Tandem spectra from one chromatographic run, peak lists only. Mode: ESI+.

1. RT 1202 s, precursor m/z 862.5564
{"moz": [184.0733,236.0293,134.9816,86.0971,649.5155,124.0372],
 "intensity": [100.0,86.7,46.0,10.3,8.0,3.6]}

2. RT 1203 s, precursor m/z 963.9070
{"moz": [381.3836,645.6288,100.1125,364.3572,663.5421,662.5392,117.1387],
 "intensity": [100.0,79.2,34.5,27.6,12.7,12.0,4.6]}

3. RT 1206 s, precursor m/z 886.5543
{"moz": [236.0294,134.9817,673.5083,124.0370],
 "intensity": [100.0,49.0,12.9,6.5]}

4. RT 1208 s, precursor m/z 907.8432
{"moz": [308.2945,325.3210,307.3105,589.5661],
 "intensity": [100.0,42.0,41.8,28.7]}

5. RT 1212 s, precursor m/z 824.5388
{"moz": [236.0293,184.0733,146.9817,134.9816,86.0972,573.4861,756.5511,697.4757,551.5019,198.0890,124.0370,611.5029,95.0861,81.0707,774.5294,162.9555,601.0563,83.0860],
 "intensity": [100.0,93.8,60.8,44.3,32.7,28.4,23.4,22.3,17.6,6.1,5.5,5.0,4.8,4.5,3.9,3.7,3.3,3.3]}

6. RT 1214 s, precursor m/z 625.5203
{"moz": [308.2945,325.3211,307.3105,589.5662,265.2524,247.2416],
 "intensity": [100.0,39.9,38.3,19.6,3.7,3.2]}

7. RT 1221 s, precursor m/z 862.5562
{"moz": [236.0293,134.9818,184.0733,649.5167,124.0375,86.0970,627.5305,146.9815],
 "intensity": [100.0,42.7,38.6,8.9,5.4,5.1,3.3,3.3]}

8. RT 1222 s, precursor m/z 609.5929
{"moz": [310.3100,308.2944,307.3105,309.3262,325.3209,327.3366,591.5829],
 "intensity": [100.0,99.6,29.8,29.7,29.3,26.5,9.8]}

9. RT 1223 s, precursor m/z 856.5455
{"moz": [206.0188,134.9817,673.5178,788.5176,626.5192],
 "intensity": [100.0,50.9,16.7,12.6,5.3]}

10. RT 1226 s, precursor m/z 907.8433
{"moz": [308.2946,325.3210,307.3106,589.5661],
 "intensity": [100.0,44.6,43.6,29.8]}

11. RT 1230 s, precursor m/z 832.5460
{"moz": [206.0189,134.9818,649.5142,602.5200,288.9211,81.0705,102.0554,95.0860,146.9816,314.2755,627.5347],
 "intensity": [100.0,54.1,17.5,11.5,7.7,3.8,3.7,3.7,3.6,3.1,3.1]}

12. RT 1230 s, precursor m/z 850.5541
{"moz": [146.9815,599.4995,723.4935,184.0736,236.0291,86.0969,782.5630,577.5173,92.1106,134.9812,306.9858,198.0887,102.0553,474.4955,99.1172],
 "intensity": [100.0,78.1,54.5,43.9,30.6,28.7,26.8,26.4,9.3,8.3,5.6,4.8,4.8,4.6,4.2]}

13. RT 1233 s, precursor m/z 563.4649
{"moz": [282.2781,308.2939,95.0860],
 "intensity": [100.0,89.6,26.3]}

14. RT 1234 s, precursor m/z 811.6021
{"moz": [184.0733,146.9818,86.0970,628.5362,124.9998,234.9978,606.5469,185.0763],
 "intensity": [100.0,14.6,14.3,9.4,5.6,4.7,3.9,3.2]}

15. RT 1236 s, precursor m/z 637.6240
{"moz": [338.3415,308.2944,355.3674,619.6118,100.1126,381.3840,325.3209,307.3102,337.3551,310.3098,336.3258,364.3582,158.9642],
 "intensity": [100.0,90.3,70.1,38.1,33.9,29.5,27.4,25.0,19.7,15.4,10.7,9.6,3.2]}

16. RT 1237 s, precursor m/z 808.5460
{"moz": [206.0188,134.9817,625.5138,146.9817,603.5340,86.0970,578.5206,95.0858],
 "intensity": [100.0,54.4,14.0,11.9,9.6,4.5,4.0,3.0]}

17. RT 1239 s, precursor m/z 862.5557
{"moz": [236.0293,134.9818,184.0731,649.5184,124.0369,198.0894],
 "intensity": [100.0,46.7,17.7,9.3,6.0,3.5]}

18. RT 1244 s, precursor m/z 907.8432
{"moz": [308.2946,325.3211,307.3106,589.5663,677.5490],
 "intensity": [100.0,44.0,41.8,33.5,4.3]}

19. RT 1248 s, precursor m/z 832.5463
{"moz": [206.0190,134.9818,649.5157,602.5206,102.0554,313.2748,288.9218,184.0732,81.0707,95.0861],
 "intensity": [100.0,58.3,19.9,9.8,8.5,7.9,5.9,4.7,4.6,4.4]}

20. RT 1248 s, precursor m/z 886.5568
{"moz": [236.0294,134.9818,673.5190,102.0557],
 "intensity": [100.0,45.9,12.1,3.6]}

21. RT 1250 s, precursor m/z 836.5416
{"moz": [236.0293,134.9818,184.0732,146.9818,653.5359,86.0971,623.5015,124.0369,631.5640,313.2738],
 "intensity": [100.0,50.0,24.0,21.5,14.2,9.3,8.4,6.3,4.5,4.0]}

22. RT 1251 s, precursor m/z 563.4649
{"moz": [563.4622,308.2948,282.2783,313.2730,285.2404,280.2632,325.3200,344.9967,307.3100,425.3742,281.2973],
 "intensity": [100.0,23.1,13.7,3.9,3.1,2.8,2.3,2.1,1.8,1.8,1.7]}

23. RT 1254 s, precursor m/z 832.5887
{"moz": [206.0190,134.9818,649.5156,602.5239,102.0553,313.2738,314.2775,95.0860],
 "intensity": [100.0,51.2,13.5,8.8,5.4,4.3,4.0,3.6]}

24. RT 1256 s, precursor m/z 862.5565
{"moz": [236.0293,134.9817,649.5155,124.0371,184.0730],
 "intensity": [100.0,45.0,10.6,6.6,5.7]}

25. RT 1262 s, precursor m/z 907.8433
{"moz": [308.2946,325.3211,307.3106,589.5663],
 "intensity": [100.0,41.9,40.6,31.8]}

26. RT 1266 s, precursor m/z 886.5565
{"moz": [236.0294,134.9817,673.5135,102.0553,651.5376,124.0370],
 "intensity": [100.0,43.7,12.7,4.5,4.0,3.9]}

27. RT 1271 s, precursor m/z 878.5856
{"moz": [146.9817,627.5314,751.5240,810.5970,605.5471,86.0970,81.0705,184.0733,95.0861,239.2381],
 "intensity": [100.0,74.6,52.1,44.5,25.5,24.8,4.9,4.5,3.7,3.5]}

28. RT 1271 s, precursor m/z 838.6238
{"moz": [236.0292,134.9817,184.0732,124.0370,625.5152,226.9512,603.5352],
 "intensity": [100.0,45.5,17.4,5.5,5.0,4.1,3.6]}

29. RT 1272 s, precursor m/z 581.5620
{"moz": [282.2789,308.2944,325.3206,299.3051,307.3102,281.2948,563.5539],
 "intensity": [100.0,98.3,32.6,30.1,25.5,24.2,9.1]}

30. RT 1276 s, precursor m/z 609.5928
{"moz": [310.3100,308.2945,325.3210,327.3368,309.3262,307.3104,591.5817],
 "intensity": [100.0,96.8,29.7,27.4,27.1,25.9,10.2]}

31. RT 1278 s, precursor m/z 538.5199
{"moz": [282.2786,300.2879,283.2851,254.2472,310.3101],
 "intensity": [100.0,14.0,11.4,7.0,4.0]}

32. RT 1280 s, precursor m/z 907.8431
{"moz": [308.2945,307.3106,325.3211,589.5661],
 "intensity": [100.0,42.3,41.6,31.8]}

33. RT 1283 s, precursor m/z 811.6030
{"moz": [184.0733,146.9816,86.0970,628.5348,125.0000,606.5530],
 "intensity": [100.0,13.0,11.0,7.3,5.3,3.3]}

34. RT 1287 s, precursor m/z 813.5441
{"moz": [184.0733,236.0293,134.9818,86.0970,125.0000,237.0327,185.0770],
 "intensity": [100.0,35.8,18.6,8.7,5.9,5.5,5.1]}

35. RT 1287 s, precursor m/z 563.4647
{"moz": [563.4614,308.2950,282.2796,325.3210,299.3032,285.2431,558.0469,107.9420,163.8113,268.1836,179.8800,405.8045],
 "intensity": [100.0,46.5,37.5,6.9,5.2,5.2,4.8,4.4,4.2,4.2,4.1,4.1]}

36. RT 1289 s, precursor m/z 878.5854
{"moz": [146.9817,627.5318,751.5245,810.5971,86.0971,605.5488,252.0034,88.0764,95.0860,184.0735,467.2527],
 "intensity": [100.0,79.4,52.9,39.7,29.7,25.4,24.5,4.3,4.3,3.7,3.0]}

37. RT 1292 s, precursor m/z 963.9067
{"moz": [381.3836,645.6288,100.1126,364.3573,663.5452,662.5449,117.1389],
 "intensity": [100.0,83.8,37.4,23.9,8.2,7.4,4.2]}

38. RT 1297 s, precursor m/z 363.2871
{"moz": [90.9772,363.2868,158.9641,321.2407,226.9517,89.0603],
 "intensity": [100.0,61.2,39.7,4.4,4.3,4.2]}

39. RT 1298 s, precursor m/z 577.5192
{"moz": [95.0862,577.5264,81.0705,83.0862,109.1018,97.1016,85.1018,121.1013,123.1171,135.1168,93.0702,89.0603,107.0855,79.0549,111.1169,149.1328,523.4728,92.1115],
 "intensity": [100.0,92.7,85.5,69.2,54.8,44.8,42.8,30.2,27.9,25.1,13.8,10.8,9.7,8.2,7.9,7.2,7.1,6.9]}

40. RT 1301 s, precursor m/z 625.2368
{"moz": [308.2946,325.3211,307.3106,589.5663],
 "intensity": [100.0,41.0,37.6,17.9]}

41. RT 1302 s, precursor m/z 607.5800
{"moz": [308.2945,307.3103,325.3209,324.2887,310.3105,589.5635,323.3057,265.2514],
 "intensity": [100.0,29.0,28.5,13.5,12.2,6.0,5.0,4.3]}

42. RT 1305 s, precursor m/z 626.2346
{"moz": [308.2929,325.3210,309.2979,307.3105,326.3246,590.5695,589.5664,239.0948],
 "intensity": [100.0,41.4,39.3,37.7,16.1,13.7,10.9,3.5]}

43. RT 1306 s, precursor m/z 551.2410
{"moz": [551.2405,296.2950,282.2782,268.2637,310.3105,281.2948,295.3108,313.3224,309.3271,299.3053,220.9361,284.2905,402.8832,267.2817,128.1297,499.9589],
 "intensity": [100.0,26.6,26.2,14.0,9.3,7.9,7.4,6.9,3.0,2.9,2.8,2.2,2.2,2.1,2.0,1.8]}

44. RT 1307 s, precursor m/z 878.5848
{"moz": [146.9818,627.5298,751.5191,810.5945,86.0970,605.5480,237.0792,184.0732,664.4224,110.0280,594.0937,497.0829,137.0024,97.1014,124.9614,90.9767],
 "intensity": [100.0,69.4,42.5,37.4,32.1,27.8,26.9,10.0,5.9,5.8,5.5,5.2,5.0,4.9,4.6,4.3]}

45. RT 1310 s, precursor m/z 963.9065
{"moz": [381.3836,645.6281,100.1126,364.3570,663.5444,662.5394],
 "intensity": [100.0,84.0,37.0,23.1,10.7,6.3]}

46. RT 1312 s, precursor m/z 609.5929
{"moz": [310.3100,308.2945,325.3208,309.3260,307.3105,327.3367,591.5821,282.2787],
 "intensity": [100.0,84.1,29.7,26.0,24.7,23.9,11.7,9.9]}

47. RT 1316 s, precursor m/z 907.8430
{"moz": [308.2945,307.3105,325.3210,589.5657],
 "intensity": [100.0,41.0,40.3,30.3]}

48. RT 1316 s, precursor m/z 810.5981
{"moz": [146.9816,627.5294,86.0971,605.5500,184.0735,751.5191,264.2681,95.0860,109.1014,206.0189,81.0704,83.0864],
 "intensity": [100.0,48.9,31.1,23.2,20.3,20.3,8.3,3.6,3.5,3.3,3.2,3.2]}

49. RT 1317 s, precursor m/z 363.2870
{"moz": [90.9772,363.2867,158.9640,226.9515,321.2406],
 "intensity": [100.0,60.9,48.3,4.8,3.4]}

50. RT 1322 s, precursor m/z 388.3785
{"moz": [116.9682,89.0603,133.0859,195.0357,177.1122,371.2281,265.2554,218.1194],
 "intensity": [100.0,94.3,66.5,54.5,8.3,5.9,5.4,5.2]}

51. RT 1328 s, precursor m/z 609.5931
{"moz": [310.3099,308.2943,325.3208,327.3366,309.3260,307.3103,282.2789,591.5818,343.3312,353.3524,326.3047,354.3359],
 "intensity": [100.0,85.9,30.1,25.2,24.5,22.6,21.0,11.1,6.3,4.8,3.7,3.1]}

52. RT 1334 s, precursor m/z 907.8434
{"moz": [308.2944,325.3208,307.3104,589.5657],
 "intensity": [100.0,45.1,41.3,30.3]}

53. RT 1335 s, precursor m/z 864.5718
{"moz": [236.0293,134.9818,184.0732,651.5358,124.0370],
 "intensity": [100.0,46.4,13.1,8.0,5.9]}

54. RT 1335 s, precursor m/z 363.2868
{"moz": [90.9772,363.2865,158.9640,226.9503,321.2402],
 "intensity": [100.0,60.0,44.6,6.2,4.0]}

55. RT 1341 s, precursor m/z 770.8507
{"moz": [226.9513,158.9641,90.9771,362.9254,184.0732,294.9353],
 "intensity": [100.0,29.1,23.4,9.8,9.5,3.1]}

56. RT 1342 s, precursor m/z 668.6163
{"moz": [387.3445,105.0703,386.3429,385.3295,384.3238,106.0739,131.0854,311.2970,95.0854,308.2931,638.2683,145.0792,200.9532,145.1002],
 "intensity": [100.0,89.4,76.6,36.9,15.6,15.4,15.2,8.8,8.7,7.5,7.3,6.9,6.8,6.8]}

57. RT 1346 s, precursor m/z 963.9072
{"moz": [381.3836,645.6282,100.1126,364.3564,663.5433,662.5357,117.1390],
 "intensity": [100.0,83.2,30.9,23.7,11.2,7.6,4.9]}

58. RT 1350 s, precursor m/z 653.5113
{"moz": [653.5112,308.2951,336.3262,353.3519,325.3213,617.5995,335.3428,307.3096,92.1050,327.2897,533.1541,493.4198,89.0600,196.8216,207.7973,199.0876,134.1120,145.1123],
 "intensity": [100.0,76.4,68.7,31.8,29.8,28.0,24.5,21.1,15.9,8.2,5.9,5.9,5.5,5.0,4.9,4.7,4.3,4.3]}

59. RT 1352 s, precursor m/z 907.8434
{"moz": [308.2946,307.3106,325.3211,589.5665],
 "intensity": [100.0,42.4,39.5,31.1]}

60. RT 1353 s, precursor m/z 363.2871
{"moz": [90.9772,363.2865,158.9639,226.9513],
 "intensity": [100.0,55.5,41.7,4.6]}

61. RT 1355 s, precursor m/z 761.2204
{"moz": [184.0733,299.0620,167.0554,300.0633,301.0599,226.9515,91.0580,86.0970,185.0769,239.0944,216.9227,125.0003,361.0265,360.0278,302.0599,359.0293,384.3252,158.9639],
 "intensity": [100.0,15.2,12.0,10.6,9.7,8.7,8.7,8.4,6.8,6.2,5.9,5.6,5.5,5.1,5.1,5.0,4.2,4.1]}

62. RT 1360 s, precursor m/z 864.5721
{"moz": [236.0292,134.9818,651.5341,184.0725],
 "intensity": [100.0,54.1,13.9,7.3]}

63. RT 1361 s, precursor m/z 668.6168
{"moz": [105.0703,387.3453,386.3419,385.3292,384.3258,106.0730,650.6512,131.0849,145.1003,117.0692,92.1060,122.0955,200.9503,255.0116,377.8539,174.0399,307.3054,113.0076],
 "intensity": [100.0,92.4,72.6,46.9,33.9,25.4,16.4,10.3,7.4,7.1,6.6,6.1,6.0,5.9,5.4,5.2,5.0,4.6]}

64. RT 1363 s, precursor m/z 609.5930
{"moz": [310.3101,308.2944,327.3365,307.3105,309.3263,325.3210,591.5822],
 "intensity": [100.0,96.0,29.7,28.4,28.3,27.9,10.1]}

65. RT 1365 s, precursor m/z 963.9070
{"moz": [381.3838,645.6281,100.1125,364.3561,663.5411,117.1385,662.5397],
 "intensity": [100.0,80.2,32.2,23.9,8.3,5.8,5.6]}

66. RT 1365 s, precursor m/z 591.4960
{"moz": [591.4940,310.3104,308.2946,307.3115,325.3209,313.2739,309.3260,327.3359],
 "intensity": [100.0,42.2,41.2,10.3,9.1,7.4,7.1,6.4]}

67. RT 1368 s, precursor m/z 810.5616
{"moz": [206.0188,134.9817,146.9816,627.5189,605.5538,184.0737,86.0969,264.2676,95.0859],
 "intensity": [100.0,48.7,19.8,14.6,10.2,7.6,6.6,3.4,3.0]}

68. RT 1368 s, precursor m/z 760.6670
{"moz": [184.0733,299.0616,167.0553,91.0579,301.0591,300.0628,359.0281,361.0264,239.0948,360.0283,225.0428,226.9517,417.0345,86.0972,195.0360,346.9750,344.9737,216.9222],
 "intensity": [100.0,42.6,32.8,29.9,26.5,23.0,21.2,20.0,16.4,14.0,13.2,9.6,9.3,9.3,7.4,6.4,6.3,6.1]}

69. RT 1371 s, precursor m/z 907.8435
{"moz": [308.2944,325.3210,307.3104,589.5660],
 "intensity": [100.0,41.2,40.6,30.5]}

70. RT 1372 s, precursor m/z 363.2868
{"moz": [90.9772,363.2868,158.9640,226.9510],
 "intensity": [100.0,52.1,45.3,4.2]}

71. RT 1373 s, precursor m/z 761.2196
{"moz": [184.0733,299.0621,167.0557,301.0593,300.0615,91.0580,226.9520,86.0969,185.0766,239.0950,361.0271,360.0284,362.0269,216.9229,359.0281,124.9998,225.0420,384.3258],
 "intensity": [100.0,16.4,14.2,13.0,12.2,11.7,11.4,8.5,7.6,6.3,6.0,5.7,5.5,5.4,5.4,4.7,4.5,4.1]}

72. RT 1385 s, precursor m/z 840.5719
{"moz": [236.0293,134.9818,184.0735,124.0369,627.5308,605.5531],
 "intensity": [100.0,44.2,33.3,5.1,5.0,4.7]}

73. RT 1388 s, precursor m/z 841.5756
{"moz": [236.0293,134.9818,184.0731,237.0320,628.5275,86.0970],
 "intensity": [100.0,54.4,37.5,10.2,4.5,3.3]}

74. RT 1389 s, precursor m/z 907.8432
{"moz": [308.2945,307.3106,325.3211,589.5660],
 "intensity": [100.0,44.1,39.1,32.6]}

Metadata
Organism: Homo sapiens
MS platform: Exactive (Thermo Scientific)
Strain: HepG2
Extract: chloroform/methanol
Treatment: untreated control
Material: hepatoma cells
Data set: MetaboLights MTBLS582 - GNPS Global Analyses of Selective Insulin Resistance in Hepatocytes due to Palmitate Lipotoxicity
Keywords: Homo sapiens
Accession: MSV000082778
